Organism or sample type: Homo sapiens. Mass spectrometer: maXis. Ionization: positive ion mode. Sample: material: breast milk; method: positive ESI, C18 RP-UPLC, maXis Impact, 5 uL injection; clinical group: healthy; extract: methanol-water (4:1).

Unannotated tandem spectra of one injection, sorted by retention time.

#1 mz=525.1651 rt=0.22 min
125.0193 49.46, 127.0381 26.15, 174.0460 36.82, 183.0527 41.50, 184.0769 100.00, 221.0554 21.80, 245.0534 40.45, 255.0671 28.71, 256.0739 25.32, 263.0595 37.99, 264.0736 62.26, 273.0840 30.37, 305.0732 95.21, 336.1025 21.11, 345.1025 60.50, 348.0829 26.27, 354.1051 70.46, 365.0942 47.12

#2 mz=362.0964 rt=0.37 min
85.0274 18.65, 97.0291 26.00, 127.0400 35.16, 140.9836 15.43, 145.0511 44.63, 158.9959 24.29, 163.0585 15.84, 170.0332 18.18, 182.0328 46.39, 191.0392 100.00, 201.0070 38.31, 237.0317 17.43, 261.0295 50.54, 263.0608 27.83, 272.0650 26.27, 279.0385 49.12, 305.0825 16.10, 321.0482 25.56

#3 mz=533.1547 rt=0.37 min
161.0270 5.26, 182.0332 23.12, 191.0381 34.45, 200.0438 19.45, 251.0604 4.42, 261.0269 4.64, 263.0601 31.67, 272.0651 41.82, 279.0376 8.83, 281.0708 21.39, 321.0500 13.05, 323.0811 5.39, 344.0850 14.15, 353.0917 45.95, 362.0963 100.00, 363.0563 3.77, 363.0970 8.86, 381.0712 4.78

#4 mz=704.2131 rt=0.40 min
145.0492 3.42, 163.0599 11.16, 272.0650 2.83, 325.1128 4.67, 353.0907 4.47, 362.0964 25.81, 365.1053 100.00, 366.1081 6.42

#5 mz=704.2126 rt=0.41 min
145.0490 4.17, 163.0594 13.10, 272.0667 2.41, 325.1125 3.80, 353.0911 4.32, 362.0966 24.73, 363.0997 2.38, 365.1052 100.00, 366.1090 6.01

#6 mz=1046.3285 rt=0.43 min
163.0604 5.70, 325.1119 10.15, 343.1212 4.11, 360.1522 2.53, 362.0966 100.00, 363.0974 6.90, 364.0893 2.44, 365.1034 18.26, 366.1091 2.11, 533.1532 37.99, 533.6573 22.11, 534.1570 6.53

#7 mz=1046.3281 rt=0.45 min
163.0598 4.34, 325.1119 3.87, 343.1236 2.71, 362.0967 100.00, 363.0984 7.90, 364.0945 3.00, 365.1052 21.52, 366.1054 2.77, 533.1541 38.60, 533.6547 19.85, 534.1586 5.92, 534.6657 2.63

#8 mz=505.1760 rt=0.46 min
85.0269 2.13, 91.0389 2.76, 103.0574 3.48, 120.0803 100.00, 127.0373 5.53, 131.0490 3.80, 145.0499 6.13, 147.0708 2.44, 149.0622 13.35, 163.0576 6.15, 166.0853 79.15, 167.0885 4.00, 200.0428 2.11

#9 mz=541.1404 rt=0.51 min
97.0304 9.21, 127.0399 9.26, 174.9689 15.61, 198.9658 9.51, 201.0554 7.93, 216.9828 11.63, 275.0043 9.36, 277.0006 100.00, 278.0044 24.73, 280.0458 17.64, 295.0101 18.42, 307.0092 7.98, 337.0199 25.90, 379.0325 26.34, 395.0504 8.42, 397.0403 51.81, 415.0492 10.25, 456.0657 8.03

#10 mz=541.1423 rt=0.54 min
127.0405 21.52, 163.0582 14.75, 228.9755 15.32, 234.9904 10.76, 277.0011 100.00, 277.9942 10.44, 289.0019 15.06, 289.0559 17.03, 295.0146 37.92, 319.0128 17.03, 331.0132 11.46, 337.0187 16.33, 361.0722 14.94, 370.0794 15.12, 377.0396 11.08, 379.0316 45.83, 397.0432 71.14, 399.0461 10.82

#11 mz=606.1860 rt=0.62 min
191.0398 27.56, 200.0404 9.66, 212.0488 6.71, 258.1082 6.27, 263.0559 9.23, 264.0740 20.19, 267.0596 6.34, 272.0637 37.16, 281.0698 10.16, 322.0578 8.12, 353.0917 29.98, 353.1490 7.45, 362.0965 100.00, 363.1006 16.61, 365.0999 14.53, 427.1265 9.60, 435.1230 58.40, 483.0951 13.05

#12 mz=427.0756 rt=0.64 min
134.9945 13.92, 140.9868 11.59, 143.0016 11.94, 158.9958 14.04, 170.9947 12.40, 177.0040 11.07, 195.0162 8.56, 201.0197 8.09, 203.0230 13.87, 219.0188 24.29, 255.0461 8.09, 261.0260 74.37, 262.0255 7.75, 263.0525 10.54, 272.0672 11.18, 279.0405 100.00, 280.0386 14.97, 321.0476 9.61

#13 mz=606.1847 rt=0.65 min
182.0389 10.59, 191.0368 23.33, 200.0417 14.38, 206.0840 9.08, 250.0484 8.83, 255.0635 12.55, 261.0288 9.61, 263.0566 26.66, 264.0760 8.89, 272.0638 40.72, 273.0662 8.83, 281.0725 21.90, 344.0755 10.65, 353.0933 46.34, 362.0974 100.00, 365.1154 14.64, 381.0779 12.74, 435.1260 51.22

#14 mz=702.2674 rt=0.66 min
127.0385 2.36, 145.0495 13.40, 163.0598 42.02, 263.0587 3.85, 272.0642 8.98, 281.0693 6.39, 321.0451 2.05, 325.1129 11.08, 326.1166 2.72, 343.1267 5.15, 344.0860 4.98, 353.0914 17.85, 362.0972 100.00, 363.1007 8.20, 365.1065 16.11

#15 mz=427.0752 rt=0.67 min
158.9949 13.55, 170.9949 13.67, 185.0096 7.07, 189.0069 23.66, 194.9944 11.47, 198.0124 8.92, 201.0069 33.23, 203.0206 11.24, 219.0160 32.52, 221.0218 6.77, 236.9384 7.61, 237.0291 15.58, 248.0038 8.09, 261.0269 41.26, 279.0392 100.00, 280.0504 7.25, 297.0563 7.43, 321.0487 9.63

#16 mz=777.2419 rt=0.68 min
127.0497 5.04, 264.0690 12.10, 272.0672 10.15, 273.0742 5.01, 277.0016 17.98, 337.0238 7.68, 353.0964 16.80, 354.1006 5.11, 362.0979 55.91, 363.1253 7.17, 397.0439 20.48, 433.0145 30.18, 434.0162 8.62, 435.0148 11.09, 435.1249 100.00, 436.1300 24.55, 437.1134 5.29, 619.1059 5.08

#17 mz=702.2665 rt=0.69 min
145.0505 10.60, 163.0595 26.61, 191.0357 5.08, 263.0601 2.45, 272.0652 6.79, 281.0709 6.81, 321.0469 2.04, 325.1128 8.72, 326.1175 2.22, 343.1278 2.57, 344.0858 5.43, 353.0922 16.09, 362.0962 100.00, 363.1009 5.89, 365.1044 14.25

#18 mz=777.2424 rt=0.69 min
261.0293 5.13, 272.0588 7.71, 277.0037 16.81, 281.0630 3.86, 337.0241 6.44, 353.0998 5.79, 362.0954 64.65, 364.0916 5.31, 380.0309 3.97, 389.0474 3.57, 397.0272 4.08, 416.0547 3.71, 426.1171 4.95, 433.0172 30.69, 435.0135 6.70, 435.1236 100.00, 436.1312 10.63, 437.1201 6.99

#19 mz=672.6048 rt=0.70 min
177.0042 7.29, 182.0320 11.99, 191.0400 13.27, 200.0428 9.75, 242.0495 4.75, 245.0462 6.02, 263.0640 19.20, 272.0632 11.38, 274.0572 6.41, 321.0517 10.46, 332.0809 5.10, 353.0941 31.54, 362.0990 100.00, 363.0655 4.83, 364.0898 5.23, 483.1004 10.02, 574.1307 4.83, 622.0211 5.49

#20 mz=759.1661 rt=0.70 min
261.0270 47.58, 279.0422 50.29, 321.0532 81.01, 322.0481 25.51, 365.1078 10.38, 393.0714 15.08, 417.0463 50.54, 419.0439 19.71, 435.0570 58.79, 436.0548 14.11, 437.0513 22.55, 441.0884 10.72, 483.0979 100.00, 484.1147 19.57, 485.1069 12.45, 543.1260 20.81, 603.1435 74.76, 604.1446 19.64

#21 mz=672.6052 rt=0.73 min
151.0139 6.18, 182.0314 7.28, 191.0361 17.82, 191.1832 5.27, 200.0411 6.87, 251.0594 5.36, 261.0321 7.92, 263.0600 19.79, 272.0614 23.63, 279.0388 7.88, 281.0719 19.47, 291.0381 5.59, 321.0414 11.32, 353.0953 36.11, 362.0963 100.00, 363.1107 6.51, 534.5900 6.05, 622.0305 8.25

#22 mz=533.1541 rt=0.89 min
155.0306 6.73, 182.0313 13.23, 191.0407 23.19, 192.0384 6.09, 200.0434 20.84, 212.9741 6.04, 242.0501 6.23, 246.0139 6.96, 261.0294 21.17, 263.0637 11.99, 272.0647 12.59, 279.0386 14.98, 281.0702 26.98, 321.0484 11.16, 353.0958 9.91, 357.0511 6.55, 362.0981 100.00, 365.1094 11.76

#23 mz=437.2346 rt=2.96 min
119.0470 5.01, 133.0972 7.01, 152.9449 6.22, 158.0153 5.27, 168.9356 5.59, 198.0113 6.27, 204.0247 5.11, 208.9702 5.70, 219.0262 9.18, 230.9076 5.06, 237.9153 4.80, 267.9486 5.70, 268.9073 5.06, 268.9702 4.96, 330.9910 4.75, 354.8715 5.54, 366.8638 4.80, 437.2373 100.00

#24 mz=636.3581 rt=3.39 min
110.0714 47.09, 181.0973 41.41, 183.1510 45.53, 208.1077 38.99, 209.0917 29.47, 211.1438 36.99, 294.1821 45.83, 363.2058 78.71, 393.2134 25.42, 420.2310 100.00, 420.7312 30.32, 448.2335 47.27, 449.2344 23.00, 468.7515 26.15, 560.3484 25.85, 588.3483 38.55, 589.3624 23.12, 627.3549 39.89

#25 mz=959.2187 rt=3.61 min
102.0562 2.51, 183.1468 19.34, 184.1525 5.71, 189.1254 5.97, 197.1307 3.44, 211.1457 17.35, 212.1453 3.20, 217.0784 3.70, 286.1745 100.00, 287.1788 7.39, 288.1829 4.50, 385.2454 5.73, 788.3630 2.66, 826.3547 3.07, 830.3870 3.05, 858.4001 4.44, 858.9055 4.88, 859.4131 2.68

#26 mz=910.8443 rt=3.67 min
120.0839 14.05, 183.1481 37.33, 189.1231 12.68, 191.1170 6.83, 211.1429 36.60, 212.1472 6.36, 233.1638 30.83, 240.1451 8.67, 286.1749 100.00, 287.1841 12.55, 330.1365 6.11, 385.2433 9.91, 477.2993 6.02, 622.0294 5.64, 712.3340 7.39, 719.3838 5.98, 797.4369 6.27, 812.3812 6.57

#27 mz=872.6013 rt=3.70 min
157.1321 74.37, 183.1492 45.70, 184.1561 6.27, 185.1277 12.54, 189.1253 17.88, 204.0880 6.55, 211.1427 30.86, 244.0945 26.29, 245.0925 6.67, 286.1766 100.00, 287.1771 20.54, 310.2182 6.31, 385.2557 6.23, 429.2130 8.24, 486.2682 7.64, 513.2806 9.41, 735.8964 6.51, 742.3744 7.84

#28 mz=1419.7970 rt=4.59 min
183.1499 86.43, 185.1600 38.11, 211.1454 62.99, 213.1588 78.12, 310.2124 100.00, 311.2152 37.43, 354.1766 45.48, 395.3020 38.38, 423.2970 39.26, 453.2445 54.79, 552.3140 65.28, 862.4748 33.57, 1309.2301 24.33, 1361.7949 27.64, 1414.8119 48.66, 1415.0540 39.45, 1415.2981 38.53, 1415.5573 49.73

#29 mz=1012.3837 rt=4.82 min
101.0712 19.48, 169.1330 17.08, 183.1469 32.37, 198.1244 20.30, 211.1472 25.51, 226.1184 100.00, 226.1556 22.39, 323.1709 38.82, 354.1760 29.35, 355.2326 33.11, 436.2500 40.75, 453.2402 20.75, 511.2867 26.44, 598.2960 18.66, 624.3713 21.25, 663.4094 16.03, 862.4766 18.71, 946.5288 16.16

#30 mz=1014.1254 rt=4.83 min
183.1481 37.26, 211.1428 27.05, 226.1178 100.00, 227.1762 18.74, 242.1483 19.59, 280.1643 23.72, 309.1545 32.18, 323.1710 27.00, 327.1674 28.08, 354.1770 37.30, 436.2534 42.92, 448.2264 19.54, 511.2859 32.03, 572.3239 22.68, 624.3725 20.90, 625.3698 25.73, 744.4193 21.33, 862.4802 20.06

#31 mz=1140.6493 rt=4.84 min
183.1488 34.55, 205.1176 17.77, 211.1788 41.92, 226.1172 100.00, 227.1733 18.77, 239.1758 38.04, 323.1720 23.18, 327.1716 22.66, 336.2258 17.82, 354.1784 25.24, 355.2347 17.72, 426.2398 25.42, 436.2534 19.68, 470.2723 20.31, 511.2982 17.55, 697.3644 19.68, 862.4784 22.18, 1051.5974 25.20

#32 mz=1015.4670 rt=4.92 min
183.1507 39.97, 198.1244 26.59, 211.1440 31.59, 226.1189 100.00, 227.1005 19.15, 245.1285 24.54, 257.1226 28.66, 280.1634 20.68, 327.1648 27.59, 339.1979 20.08, 354.1796 23.74, 356.1979 19.02, 436.2512 30.79, 470.2426 23.34, 511.2879 26.73, 574.8240 18.75, 598.2972 19.54, 624.3746 39.89

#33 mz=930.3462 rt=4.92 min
110.0711 13.78, 129.1004 20.59, 183.1485 50.29, 197.1295 19.63, 198.1263 33.74, 205.1201 14.34, 211.1466 47.34, 217.1355 17.42, 226.1183 100.00, 227.1209 14.23, 323.1740 14.20, 354.1718 22.44, 436.2479 16.06, 470.2441 20.79, 511.2813 17.79, 533.3046 15.36, 552.3123 15.84, 624.3700 15.61

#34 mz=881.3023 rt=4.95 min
110.0698 12.55, 129.1012 18.70, 169.1315 15.80, 183.1487 46.29, 198.1244 23.52, 211.1432 43.26, 217.1341 13.54, 226.1181 100.00, 323.1718 23.79, 327.1674 12.84, 339.2021 16.85, 354.1756 21.63, 436.2510 20.51, 453.2427 13.99, 507.2224 25.27, 511.2850 17.13, 624.3698 17.13, 697.3668 16.26

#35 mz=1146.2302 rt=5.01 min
183.1476 63.38, 211.1438 39.18, 226.1173 100.00, 227.1183 22.72, 245.1256 17.25, 268.1662 18.29, 323.1703 29.81, 339.2030 14.27, 354.1752 14.42, 367.2381 15.05, 410.2425 19.21, 436.2553 37.08, 453.2390 17.08, 511.2839 23.47, 566.3232 14.01, 598.3013 14.49, 677.3983 13.33, 1143.6470 14.20

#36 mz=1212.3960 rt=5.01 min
183.1496 49.88, 197.1262 15.09, 198.1238 23.05, 211.1427 65.28, 226.1179 100.00, 257.1228 14.58, 268.1646 20.32, 323.1683 18.95, 324.2257 14.38, 354.1795 19.74, 388.1656 18.14, 436.2574 23.82, 437.2590 14.61, 453.2431 22.24, 470.2434 20.48, 511.2902 29.22, 566.3167 15.83, 598.3028 27.25

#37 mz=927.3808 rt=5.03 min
169.1320 22.61, 183.1482 55.81, 198.1221 18.32, 211.1436 64.16, 226.1180 100.00, 227.1204 20.08, 323.1697 35.64, 325.1893 19.03, 339.1995 22.28, 354.1791 30.57, 436.2511 20.69, 453.2455 16.89, 511.2881 16.72, 598.3001 17.29, 624.3715 23.33, 640.3745 18.48, 697.3626 16.38, 753.4429 20.86

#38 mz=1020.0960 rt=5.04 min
183.1477 48.29, 198.1216 26.81, 211.1437 61.33, 226.1164 100.00, 226.1535 15.91, 227.1193 16.67, 233.1283 14.82, 243.1402 20.92, 257.1224 26.88, 323.1693 39.45, 339.1945 22.71, 410.2360 18.19, 436.2514 24.88, 470.2396 17.24, 507.2188 19.41, 511.2777 15.25, 598.2993 20.01, 624.3726 15.17

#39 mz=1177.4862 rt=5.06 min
115.0885 11.98, 183.1469 23.03, 211.1442 34.79, 226.1178 100.00, 226.1509 12.90, 309.1513 13.53, 323.1705 30.08, 327.1679 15.71, 341.1801 26.98, 342.1861 13.89, 354.1812 12.67, 436.2577 24.44, 511.2866 18.47, 598.2950 20.47, 624.3752 14.75, 697.3708 17.07, 1059.6273 17.47, 1060.6169 12.60

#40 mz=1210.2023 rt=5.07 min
183.1497 29.32, 198.1268 16.86, 211.1478 31.01, 226.1180 100.00, 227.1189 16.22, 245.1262 19.73, 309.1541 15.81, 323.1680 17.92, 354.1739 26.73, 367.2323 21.24, 410.2367 26.98, 436.2535 34.38, 453.2458 17.81, 473.2359 15.54, 480.3116 18.75, 511.2838 23.50, 598.3085 19.42, 1059.6106 17.02

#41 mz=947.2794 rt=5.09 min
115.0852 15.10, 136.0750 16.35, 169.1316 13.38, 183.1484 51.56, 197.1276 12.90, 198.1223 31.91, 211.1443 49.24, 226.1182 100.00, 227.1182 18.60, 282.1813 15.38, 323.1701 29.27, 325.1892 12.73, 354.1770 19.84, 410.2330 13.79, 436.2536 14.59, 453.2463 12.50, 598.3002 12.71, 624.3687 15.54

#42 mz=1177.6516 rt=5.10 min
183.1477 43.90, 197.1272 16.91, 198.1254 19.54, 203.1216 15.27, 211.1434 42.85, 226.1179 100.00, 227.1207 21.59, 257.1233 14.97, 323.1712 27.69, 327.1690 18.19, 436.2584 35.52, 507.2307 13.87, 511.2857 15.83, 598.2983 22.71, 624.3610 21.50, 697.3705 13.89, 946.5306 14.25, 1059.6156 16.76

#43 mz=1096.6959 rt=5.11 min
110.0718 13.38, 183.1496 53.03, 197.1270 14.55, 198.1221 22.61, 211.1425 51.51, 226.1182 100.00, 268.1649 14.81, 323.1708 24.37, 324.2274 14.99, 354.1753 18.46, 436.2543 25.78, 440.2507 19.73, 453.2428 16.13, 470.2486 13.31, 507.2249 13.49, 511.2851 18.60, 624.3784 18.90, 640.3851 15.10

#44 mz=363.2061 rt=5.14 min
183.0661 8.13, 201.0790 20.76, 219.0895 25.56, 237.0997 100.00, 238.1024 12.90, 255.1115 10.01, 363.2040 2.14

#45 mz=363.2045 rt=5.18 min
130.9977 4.19, 177.0041 4.14, 183.0688 7.25, 184.0717 8.10, 200.0484 4.57, 201.0792 8.29, 203.0439 4.62, 213.0498 4.33, 219.0879 9.42, 237.0992 100.00, 238.1050 20.35, 243.9353 4.85, 247.0853 7.63, 255.1084 9.94, 268.9387 5.18, 269.0253 4.76, 307.1806 4.47, 339.2163 4.24

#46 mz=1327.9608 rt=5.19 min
183.1478 45.34, 197.1288 19.23, 211.1453 45.46, 226.1202 100.00, 227.1244 21.33, 268.1277 30.37, 286.1373 38.09, 323.1700 45.87, 327.1664 23.62, 371.2323 19.85, 381.2097 35.23, 399.2227 51.81, 436.2578 68.70, 437.2563 22.22, 598.2975 21.07, 624.3717 32.42, 697.3732 24.35, 1059.6233 23.17

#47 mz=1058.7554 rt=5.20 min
169.1320 18.16, 183.1480 55.03, 197.1278 25.32, 198.1208 32.50, 203.1195 17.24, 205.1174 17.11, 211.1435 39.70, 226.1190 100.00, 226.1537 19.59, 227.1182 18.97, 323.1687 17.00, 327.1657 14.05, 354.1755 23.80, 388.1622 19.19, 436.2522 19.81, 566.3221 15.47, 624.3724 20.81, 697.3679 16.94

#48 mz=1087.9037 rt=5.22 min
183.1484 44.17, 211.1431 52.10, 226.1176 100.00, 226.1543 23.93, 268.1292 51.56, 286.1389 38.57, 323.1699 33.01, 339.2018 24.04, 354.1771 34.50, 381.2119 27.15, 399.2226 25.76, 426.2347 21.04, 436.2536 39.99, 511.2864 27.34, 598.3051 21.55, 624.3748 28.10, 697.3691 24.04, 862.4744 21.40

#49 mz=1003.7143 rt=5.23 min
169.1361 18.15, 183.1477 53.03, 185.0904 15.15, 198.1217 20.84, 211.1430 49.58, 226.1193 100.00, 226.1546 17.59, 268.1275 18.90, 286.1396 16.09, 327.1684 22.66, 340.1634 16.21, 354.1816 16.69, 381.2119 22.62, 426.2341 15.61, 436.2569 26.88, 453.2494 16.88, 624.3765 22.53, 697.3594 16.85

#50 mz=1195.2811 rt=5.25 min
183.1476 45.87, 197.1276 30.35, 211.1434 57.57, 226.1188 100.00, 268.1261 38.13, 286.1396 32.67, 323.1736 44.04, 327.1686 23.62, 381.2115 33.59, 399.2205 27.73, 408.2596 22.16, 436.2544 49.00, 470.2449 29.98, 511.2876 40.60, 624.3715 45.29, 697.3677 25.90, 1059.6168 30.66, 1143.6431 25.02

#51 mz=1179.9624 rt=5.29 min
183.1478 58.06, 197.1296 31.37, 198.1245 29.10, 211.1439 66.21, 226.1191 100.00, 227.1198 25.39, 268.1642 30.00, 323.1727 29.66, 327.1646 22.36, 354.1751 38.75, 367.2324 34.77, 410.2350 23.96, 436.2553 69.14, 453.2467 27.78, 511.2890 31.23, 624.3718 29.88, 911.5009 22.53, 1143.6478 34.23

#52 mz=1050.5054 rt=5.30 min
115.0873 14.77, 169.1350 16.94, 183.1475 44.63, 197.1279 23.11, 198.1256 24.02, 211.1456 39.01, 226.1182 100.00, 227.1168 14.77, 268.1668 15.83, 280.1641 15.59, 323.1723 20.51, 354.1776 26.95, 410.2389 25.81, 436.2563 23.99, 453.2462 20.94, 465.2133 15.08, 598.2977 15.41, 624.3787 24.26

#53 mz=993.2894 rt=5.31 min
129.1028 18.29, 169.1308 19.93, 183.1475 55.81, 198.1243 21.46, 211.1440 40.33, 212.1447 23.73, 226.1168 100.00, 245.1291 17.61, 309.1515 19.14, 323.1758 17.49, 340.1643 17.32, 354.1746 25.68, 422.2393 17.52, 436.2559 19.57, 453.2493 18.87, 507.2202 17.75, 511.2911 21.35, 598.3066 17.85

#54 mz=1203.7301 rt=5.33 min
169.1341 16.36, 183.1471 16.93, 198.1211 18.37, 211.1437 34.84, 226.1182 100.00, 297.1512 13.66, 323.1686 18.90, 326.1743 18.12, 339.2374 15.01, 367.2353 27.44, 408.1956 15.06, 410.2416 15.69, 436.2534 13.98, 624.3679 20.50, 697.3680 17.40, 712.4014 14.34, 1059.6083 19.36, 1143.6807 12.37

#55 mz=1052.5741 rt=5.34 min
86.0966 14.75, 110.0720 14.84, 169.0957 16.38, 169.1314 20.70, 183.1496 46.00, 197.1283 16.88, 211.1431 38.45, 226.1198 100.00, 226.1545 15.38, 227.1126 15.19, 323.1719 26.20, 327.1699 17.21, 340.1619 18.31, 410.2385 18.77, 436.2487 37.26, 453.2497 20.61, 566.3284 19.54, 598.3049 17.41

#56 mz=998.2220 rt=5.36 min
169.1342 24.22, 183.1491 58.40, 198.1231 34.11, 211.1461 57.28, 226.1186 100.00, 227.1207 29.96, 245.1247 24.55, 268.1675 23.34, 282.1819 25.83, 323.1667 27.37, 327.1652 22.34, 354.1807 22.14, 381.2112 24.49, 436.2560 35.06, 511.2826 33.45, 533.3010 26.22, 598.3041 24.22, 624.3637 31.57

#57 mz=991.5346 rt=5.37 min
110.0749 20.78, 136.0749 17.71, 169.1341 19.26, 183.1505 61.33, 198.1244 18.66, 211.1416 82.62, 226.1178 100.00, 226.1548 32.25, 233.1290 16.71, 309.1542 18.12, 323.1725 17.66, 354.1821 20.92, 388.1642 20.87, 410.2378 23.78, 436.2499 22.63, 598.3070 24.79, 624.3677 21.63, 946.5320 18.87

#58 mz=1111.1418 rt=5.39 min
110.0719 19.42, 136.0742 19.56, 169.1326 25.15, 183.1488 73.73, 198.1221 19.29, 211.1429 35.72, 226.1179 100.00, 227.1170 21.50, 323.1679 25.29, 340.1582 22.12, 354.1801 24.88, 367.2337 28.81, 452.2840 26.68, 453.2443 38.57, 465.2148 20.52, 511.2885 31.23, 624.3743 22.74, 750.4187 19.08

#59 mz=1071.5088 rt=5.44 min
120.0793 13.02, 169.1313 13.26, 183.1499 43.80, 197.1284 16.13, 198.1245 26.73, 211.1450 27.76, 226.1197 100.00, 268.1586 13.85, 298.1784 13.26, 322.1732 16.92, 323.1710 20.53, 327.1653 20.57, 436.2487 19.51, 453.2443 22.34, 511.2951 25.54, 566.3286 18.99, 598.3000 15.15, 624.3766 16.31

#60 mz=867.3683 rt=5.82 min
173.0494 6.35, 200.1076 6.29, 256.9935 12.35, 292.1299 6.78, 297.0712 7.81, 298.2315 6.48, 354.1712 7.45, 362.4221 7.45, 377.3698 8.23, 453.1633 100.00, 453.3463 7.08, 454.1710 27.42, 455.1961 10.47, 456.7784 6.35, 467.2012 6.78, 622.0350 7.14, 640.3793 6.48, 758.3639 7.08
